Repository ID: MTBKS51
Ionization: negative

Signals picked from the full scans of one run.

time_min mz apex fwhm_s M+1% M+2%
17.20 1151.858 5.2e1 4 - -
17.20 883.665 4.4e1 8 - -
17.20 1176.860 4.1e1 4 - -
17.20 600.382 3.8e1 3 - -
17.20 1190.851 3.1e1 6 - -
17.20 914.684 2.6e1 4 - -
17.20 1009.807 2.5e1 4 - -
17.20 1096.792 2.5e1 5 - -
17.20 483.344 2.2e1 3 - -
17.20 1073.800 2.2e1 4 - -
17.20 776.600 1.8e1 3 - -
17.21 909.733 6.0e1 6 - -
17.21 1143.827 5.6e1 3 - -
17.21 1132.848 5.2e1 8 - -
17.21 1198.918 5.0e1 16 - -
17.21 1027.813 3.8e1 5 - -
17.21 485.288 3.6e1 3 - -
17.21 1006.762 3.6e1 9 - -
17.21 927.721 2.3e1 5 - -
17.22 1078.810 6.4e1 6 - -
17.22 917.685 5.6e1 7 - -
17.22 1128.847 5.5e1 13 - -
17.22 1163.870 5.1e1 5 - -
17.22 558.417 4.3e1 5 - -
17.22 1169.846 3.8e1 10 - -
17.22 1158.849 3.4e1 5 - -
17.22 1019.776 3.2e1 5 - -
17.22 1160.845 2.8e1 2 - -
17.22 1207.817 2.7e1 5 - -
17.22 1255.931 2.4e1 4 - -
17.23 1027.785 3.3e1 4 - -
17.23 1177.853 3.0e1 3 - -
17.23 1024.791 2.8e1 8 - -
17.23 978.741 2.7e1 5 - -
17.23 1012.800 4.9e1 7 - -
17.23 1144.854 4.7e1 4 - -
17.23 1241.904 4.1e1 5 - -
17.23 1338.010 3.4e1 3 - -
17.23 1172.845 3.2e1 6 - -
17.23 832.597 2.9e1 4 - -
17.24 1155.815 3.8e1 4 - -
17.24 1205.841 3.6e1 4 - -
17.24 1015.796 3.4e1 9 - -
17.24 1061.803 3.1e1 9 - -
17.24 886.691 2.4e1 4 - -
17.24 1041.788 2.4e1 5 - -
17.24 263.169 2.0e1 3 - -
17.25 627.463 5.3e1 5 - -
17.25 1152.838 3.0e1 5 - -
17.25 656.510 2.2e1 5 - -
17.25 1174.835 2.0e1 8 - -
17.26 981.780 6.0e1 12 - -
17.26 951.774 4.6e1 11 - -
17.26 543.430 2.0e1 5 - -
17.27 984.793 5.2e1 4 - -
17.27 1057.797 4.3e1 4 - -
17.27 911.718 3.4e1 7 - -
17.27 1051.802 3.3e1 9 - -
17.27 114.935 3.1e1 5 - -
17.27 1082.785 2.5e1 3 - -
17.27 1140.842 2.3e1 8 - -
17.28 1163.854 5.4e1 6 - -
17.28 1055.762 4.7e1 4 - -
17.28 1155.842 4.4e1 3 - -
17.28 1253.915 4.1e1 3 - -
17.28 125.933 2.0e1 10 - -
17.28 717.596 1.8e1 5 - -
17.28 1143.847 6.0e1 6 - -
17.28 1001.825 5.0e1 6 - -
17.28 881.720 4.6e1 15 - -
17.28 1037.796 4.2e1 7 - -
17.28 926.233 2.5e1 10 - -
17.29 763.587 6.3e1 19 - -
17.29 1151.849 5.1e1 11 - -
17.29 1101.804 3.4e1 6 - -
17.29 994.766 3.2e1 7 - -
17.29 1009.797 2.9e1 4 - -
17.29 970.738 2.2e1 4 - -
17.30 703.489 5.4e1 7 - -
17.31 931.694 5.4e1 7 - -
17.31 1239.883 5.1e1 10 - -
17.31 1116.851 3.6e1 9 - -
17.31 1025.802 3.0e1 4 - -
17.31 871.678 2.9e1 3 - -
17.32 1014.798 3.9e1 6 - -
17.32 1056.729 3.4e1 8 - -
17.32 395.269 3.2e1 4 - -
17.32 1212.916 2.8e1 3 - -
17.33 1128.859 5.8e1 7 - -
17.33 691.530 4.9e1 6 - -
17.33 1152.857 3.6e1 3 - -
17.33 1085.775 3.2e1 13 - -
17.33 1023.773 3.1e1 4 - -
17.33 765.582 2.9e1 4 - -
17.33 1080.797 2.1e1 5 - -
17.34 985.797 6.2e1 7 - -
17.34 1141.831 6.0e1 8 - -
17.34 817.547 4.9e1 5 - -
17.34 1050.804 4.8e1 8 - -
17.34 883.684 4.0e1 4 - -
17.34 438.344 3.7e1 5 - -
17.34 1048.765 3.4e1 5 - -
17.34 705.483 3.2e1 8 - -
17.34 1255.910 2.8e1 3 - -
17.34 1113.817 2.6e1 5 - -
17.34 801.593 2.4e1 4 - -
17.34 1126.819 2.2e1 4 - -
17.34 1089.838 6.2e1 12 84 -
17.34 672.545 5.8e1 9 - -
17.34 899.671 5.7e1 6 - -
17.34 931.709 5.2e1 4 - -
17.34 1139.853 5.0e1 5 - -
17.34 993.783 4.2e1 4 - -
17.34 764.586 3.6e1 4 - -
17.34 1094.847 3.5e1 6 - -
17.34 885.666 3.4e1 3 - -
17.34 715.506 2.6e1 4 - -
17.34 822.617 2.5e1 3 - -
17.35 725.550 6.1e1 7 - -
17.35 199.853 4.4e1 6 - -
17.35 1047.777 4.3e1 3 - -
17.35 1267.877 2.6e1 5 - -
17.36 1167.826 3.6e1 6 - -
17.36 1191.862 2.4e1 4 - -
17.37 599.381 4.7e1 6 45 -
17.37 1058.804 2.6e1 6 - -
17.37 1184.857 2.5e1 4 - -
17.37 802.605 2.0e1 5 - -
17.38 986.810 5.3e1 7 - -
17.38 1198.885 5.2e1 2 - -
17.38 1037.776 4.9e1 5 - -
17.38 913.692 4.0e1 11 - -
17.38 438.352 3.5e1 11 - -
17.39 807.629 4.6e1 8 - -
17.39 713.184 2.9e1 11 - -
17.39 1138.869 5.8e1 11 - -
17.39 467.351 5.5e1 3 - -
17.39 1240.902 4.9e1 15 - -
17.39 817.536 4.4e1 5 - -
17.39 830.611 3.9e1 4 - -
17.39 1021.772 3.7e1 6 - -
17.39 952.762 3.6e1 4 - -
17.39 1210.874 3.0e1 9 - -
17.39 1006.787 2.7e1 3 - -
17.39 935.682 1.9e1 4 - -
17.39 1247.845 1.8e1 6 - -
17.40 888.673 5.8e1 4 - -
17.40 1012.782 5.4e1 4 - -
17.40 627.456 4.8e1 10 - -
17.40 1177.865 4.3e1 8 - -
17.40 1058.790 4.0e1 7 - -
17.40 1175.849 3.7e1 3 - -
17.40 136.895 3.6e1 19 - -
17.40 1144.851 3.5e1 3 - -
17.41 1211.901 5.3e1 12 76 -
17.41 1157.836 4.6e1 13 87 -
17.41 585.401 4.1e1 4 - -
17.41 1182.844 3.7e1 4 - -
17.41 1352.010 3.5e1 5 - -
17.41 574.444 3.4e1 4 - -
17.41 1439.022 3.0e1 3 - -
17.41 1187.894 2.1e1 4 - -
17.41 628.468 2.0e1 8 - -
17.41 936.697 1.8e1 10 - -
17.42 873.676 5.0e1 11 - -
17.42 1056.764 4.3e1 3 - -
17.42 1048.777 3.9e1 8 - -
17.42 1205.812 3.7e1 5 - -
17.42 1156.854 3.7e1 11 - -
17.42 1178.851 3.0e1 3 - -
17.42 720.496 1.9e1 8 - -
17.43 1079.795 4.9e1 6 - -
17.43 925.700 4.2e1 3 - -
17.43 1015.793 3.8e1 11 - -
17.43 993.768 3.7e1 5 - -
17.43 789.557 3.2e1 3 - -
17.43 114.938 3.0e1 23 - -
17.43 1027.806 2.6e1 11 - -
17.44 480.336 5.0e1 10 - -
17.44 1025.804 3.4e1 10 - -
17.44 700.520 3.1e1 7 - -
17.44 925.238 3.1e1 8 - -
17.44 1221.777 1.5e1 6 - -
17.45 899.676 5.6e1 10 - -
17.45 1225.894 5.4e1 19 - -
17.45 1047.792 5.1e1 8 - -
17.45 759.617 4.9e1 11 - -
17.45 983.767 4.4e1 4 - -
17.45 144.927 4.2e1 8 - -
17.45 1025.779 4.1e1 9 - -
17.45 763.581 6.4e1 18 - -
17.45 919.683 5.6e1 4 - -
17.45 889.676 5.4e1 5 - -
17.45 1001.821 5.2e1 5 - -
17.45 642.499 4.7e1 3 - -
17.45 1014.806 4.6e1 4 - -
17.45 485.291 4.6e1 16 - -
17.45 1037.798 4.0e1 4 - -
17.45 1212.922 3.6e1 3 - -
17.45 1171.849 2.8e1 5 - -
